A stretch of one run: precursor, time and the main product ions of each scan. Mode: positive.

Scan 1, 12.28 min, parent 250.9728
[(45.0084,10), (53.9369,11), (97.9926,11), (113.9626,20), (115.9595,100), (116.9666,20), (117.9603,15), (133.9693,44), (151.9950,10), (152.9423,13), (161.1672,10), (170.9509,16), (178.0002,10), (184.9216,11), (206.9738,10), (208.1291,12), (226.8686,13), (231.0947,11)]

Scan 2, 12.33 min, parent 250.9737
[(113.9664,13), (115.9603,100), (117.9561,11), (117.9960,8), (121.0313,7), (133.9708,41), (145.1054,8), (146.1248,7), (152.9430,12), (168.9282,7), (169.9181,10), (170.9119,7), (170.9604,11), (177.9154,7), (185.9272,8), (210.9690,7), (219.8962,7), (221.9051,9)]

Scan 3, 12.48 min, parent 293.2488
[(91.0553,20), (98.9871,14), (105.0710,15), (115.9621,100), (116.9630,14), (117.9593,29), (117.9962,18), (118.9943,14), (133.9703,46), (140.9977,20), (143.8676,14), (151.1457,18), (159.0079,16), (163.0068,14), (190.8747,16), (223.0731,14), (245.2210,13), (253.8790,16)]

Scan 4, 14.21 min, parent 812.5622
[(136.0844,11), (146.0672,12), (184.0737,19), (192.9456,12), (229.1526,13), (265.1436,12), (269.9620,14), (273.1426,12), (326.3080,23), (400.2988,13), (470.1314,12), (534.5381,14), (552.5330,100), (553.5307,22), (554.2061,12), (554.5407,14), (591.6453,12), (657.0195,13)]

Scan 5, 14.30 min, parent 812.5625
[(158.9697,12), (173.0238,11), (184.0746,17), (262.2490,12), (280.0226,11), (285.2927,13), (309.2927,11), (392.8188,11), (421.0720,11), (483.2926,11), (534.5263,13), (541.7978,12), (552.5331,100), (553.5424,49), (554.5370,16), (555.5401,14), (753.6349,12), (810.5148,17)]

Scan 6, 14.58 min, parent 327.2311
[(107.0541,11), (111.1168,11), (125.1268,13), (149.0236,21), (173.8173,12), (190.1323,11), (194.8592,11), (228.8955,11), (233.8951,16), (238.8839,12), (239.8680,12), (245.0261,12), (261.9004,20), (273.1209,11), (282.3162,11), (302.9947,11), (325.2143,57), (327.2313,100)]

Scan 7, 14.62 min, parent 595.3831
[(149.0192,14), (166.0930,10), (197.1132,11), (242.1948,12), (247.3103,9), (251.0883,9), (261.2236,10), (274.9537,10), (293.2060,15), (295.9226,9), (301.1419,20), (301.2085,11), (301.3051,10), (323.2522,13), (326.1786,10), (327.2323,19), (432.4057,10), (595.3814,100)]

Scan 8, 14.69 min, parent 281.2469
[(107.0856,12), (109.1049,9), (111.1208,8), (149.0245,100), (149.1006,8), (149.1298,9), (149.1711,10), (150.0280,39), (151.0243,9), (151.1464,8), (153.1281,8), (159.1177,8), (169.0855,9), (181.1614,14), (184.0907,9), (217.8826,9), (218.8983,13), (238.0487,9)]

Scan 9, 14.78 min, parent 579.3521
[(88.9037,14), (109.1020,14), (131.0839,11), (153.1228,11), (158.9651,13), (184.0667,16), (214.0911,11), (226.2565,11), (232.1941,12), (304.8349,11), (325.2154,13), (327.2324,18), (349.2977,18), (386.9207,12), (430.1026,14), (562.8716,12), (576.4235,14), (579.3531,100)]

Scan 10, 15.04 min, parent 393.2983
[(116.9840,18), (145.0197,10), (147.1174,11), (149.0239,100), (150.0289,14), (171.0326,10), (175.9942,11), (189.0065,14), (191.0217,11), (196.0683,11), (198.0802,13), (199.0036,15), (199.0232,11), (203.0188,17), (209.0792,16), (307.1196,11), (349.2312,16), (393.2986,17)]

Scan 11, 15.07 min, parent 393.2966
[(121.0300,18), (149.0234,100), (150.0269,28), (155.0427,16), (156.9801,30), (162.9878,14), (167.0375,14), (170.9952,48), (173.0111,21), (174.9893,15), (184.9874,14), (185.0137,21), (197.0160,14), (209.0809,22), (213.0410,17), (283.1291,13), (349.1880,17), (391.3114,17)]

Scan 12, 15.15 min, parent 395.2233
[(116.9739,30), (156.9814,44), (157.0168,37), (158.9966,74), (170.9966,50), (173.0134,100), (174.9920,96), (181.0538,50), (184.9859,44), (185.0118,28), (187.0051,44), (187.0262,27), (189.0057,71), (191.0041,33), (199.0041,52), (199.0276,54), (313.1654,28), (331.1794,32)]

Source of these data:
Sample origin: Homo sapiens
Mass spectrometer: maXis
Study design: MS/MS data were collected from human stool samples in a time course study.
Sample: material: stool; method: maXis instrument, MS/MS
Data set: Human Stool Study from Human Stool
